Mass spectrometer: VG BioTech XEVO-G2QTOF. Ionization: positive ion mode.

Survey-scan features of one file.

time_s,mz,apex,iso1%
590,224.168,1.6e2,-
592,186.988,1.3e2,-
592,147.930,1.2e2,-
592,128.108,2.3e2,-
592,255.232,1.7e2,-
592,522.346,1.3e2,-
592,102.034,1.0e2,-
593,147.079,1.3e2,-
593,297.248,1.3e2,-
593,182.961,1.2e2,-
593,140.995,2.4e2,-
593,223.983,1.0e2,-
593,149.929,1.7e2,-
593,497.344,1.6e2,-
593,188.956,1.4e2,-
593,223.999,1.1e2,-
593,354.411,1.0e2,-
594,130.051,3.2e2,-
594,156.988,1.9e2,-
594,171.153,1.1e2,-
594,279.233,2.5e2,-
594,131.532,2.2e2,-
594,335.195,1.4e2,-
594,148.061,1.3e2,-
594,91.503,3.2e2,-
594,284.910,1.4e2,-
595,186.983,3.2e2,-
595,147.933,1.3e2,-
595,128.110,1.3e2,-
595,223.987,3.0e2,-
595,176.090,1.9e2,-
595,283.262,1.4e2,-
595,147.080,1.1e2,-
595,200.124,1.1e2,-
595,195.993,1.6e2,-
595,85.076,1.4e2,-
595,130.047,2.2e2,-
595,279.235,1.9e2,-
595,281.245,1.4e2,-
595,148.059,1.3e2,-
595,91.497,1.0e2,-
596,255.229,1.6e2,-
596,190.958,1.3e2,-
596,165.982,1.4e2,-
596,151.033,2.2e2,-
596,255.238,1.3e2,-
597,200.130,1.2e2,-
597,132.530,1.2e2,-
597,182.961,2.0e2,-
597,94.044,1.8e2,-
597,163.040,1.4e2,-
597,147.074,1.1e2,-
597,449.101,1.1e2,-
597,99.513,1.1e2,-
598,449.114,1.8e2,-
598,128.107,1.6e2,-
598,188.956,1.5e2,-
598,139.992,1.4e2,-
598,153.129,1.0e2,-
598,158.962,2.1e2,-
598,279.232,1.8e2,-
598,151.038,1.2e2,-
598,281.255,1.1e2,-
598,113.102,1.1e2,-
599,176.092,2.0e2,-
599,190.953,1.5e2,-
599,171.151,1.5e2,-
599,114.018,1.9e2,-
599,284.914,1.7e2,-
599,147.077,1.3e2,-
600,195.997,1.5e2,-
600,319.279,1.2e2,-
600,99.512,1.2e2,-
600,255.228,2.5e2,-
601,153.126,2.2e2,-
601,128.109,1.5e2,-
601,160.094,1.2e2,-
602,91.502,2.2e2,-
602,190.960,1.8e2,-
602,101.072,1.3e2,-
602,148.063,1.8e2,-
602,200.132,1.6e2,-
603,223.990,2.9e2,-
603,147.933,1.2e2,-
603,132.531,1.1e2,-
603,178.990,1.0e2,-
603,255.233,2.9e2,-
603,91.506,2.4e2,-
603,128.104,1.8e2,-
603,91.007,1.7e2,-
603,141.982,1.7e2,-
603,160.984,1.5e2,-
603,317.123,1.4e2,-
603,101.068,1.2e2,-
604,160.099,1.4e2,-
604,256.916,1.3e2,-
604,182.966,1.3e2,-
604,149.931,1.2e2,-
604,156.995,1.2e2,-
604,279.228,1.6e2,-
604,281.248,1.5e2,-
604,160.090,1.0e2,-
604,148.059,2.4e2,-
604,297.077,1.2e2,-
605,449.111,1.8e2,-
605,171.150,1.3e2,-
605,251.140,1.1e2,-
605,188.960,1.1e2,-
605,163.037,2.3e2,-
605,130.045,1.1e2,-
605,94.045,2.4e2,-
605,280.159,1.2e2,-
605,224.164,3.4e2,-
606,91.503,2.5e2,-
606,128.106,3.0e2,-
607,131.531,2.0e2,-
607,150.023,1.0e2,-
607,147.075,1.0e2,-
607,163.034,1.6e2,-
607,279.229,1.3e2,-
607,142.991,1.2e2,-
607,188.958,2.2e2,-
607,317.113,1.6e2,-
608,156.991,1.9e2,-
608,140.996,1.5e2,-
608,255.230,2.5e2,-
608,224.164,3.4e2,-
608,223.988,3.0e2,-
608,186.979,2.4e2,-
608,143.963,1.3e2,-
608,297.243,1.2e2,-
609,205.086,1.8e2,-
609,147.929,1.2e2,-
609,165.981,1.1e2,-
609,127.039,1.0e2,-
609,200.129,1.6e2,-
609,112.515,1.5e2,-
609,279.160,2.5e2,-
609,255.228,1.2e2,-
610,163.039,2.7e2,-
610,182.962,1.5e2,-
610,279.232,1.4e2,-
610,156.993,1.4e2,-
610,91.506,2.7e2,-
610,148.057,2.0e2,-
610,255.235,1.4e2,-
610,281.256,1.2e2,-
610,102.033,1.1e2,-
610,160.981,1.0e2,-
610,110.018,2.4e2,-
610,148.064,1.3e2,-
610,297.250,1.0e2,-
611,141.984,1.8e2,-
611,101.071,1.5e2,-
611,131.529,1.4e2,-
611,132.532,1.2e2,-
611,140.996,1.5e2,-
611,149.932,2.3e2,-
611,449.109,1.2e2,-
613,91.503,2.9e2,-
613,223.993,2.4e2,-
613,85.075,1.0e2,-
613,114.016,1.2e2,-
614,110.019,2.0e2,-
614,143.126,1.3e2,-
614,160.986,1.1e2,-
614,143.959,1.4e2,-
614,281.250,1.3e2,-
614,149.027,1.0e2,-
615,141.000,1.2e2,-
615,255.235,1.5e2,-
615,113.100,1.5e2,-
615,91.007,1.2e2,-
615,178.989,1.2e2,-
615,224.164,3.3e2,-
615,224.170,2.2e2,-
616,147.074,1.4e2,-
616,281.250,1.3e2,-
616,186.984,3.1e2,-
616,110.021,2.0e2,-
616,188.962,1.8e2,-
616,176.091,1.5e2,-
616,99.512,1.5e2,-
616,109.521,1.4e2,-
616,158.966,1.4e2,-
616,147.932,1.8e2,-
616,251.141,1.3e2,-
616,184.132,1.2e2,-
616,112.519,3.4e2,-
616,158.961,1.4e2,-
616,284.271,1.3e2,-
617,101.071,2.2e2,-
617,223.991,3.4e2,-
617,130.047,2.1e2,-
617,182.961,2.0e2,-
617,355.101,1.4e2,-
618,224.165,3.4e2,21
618,94.046,2.5e2,-
618,153.959,1.2e2,-
618,116.071,1.2e2,-
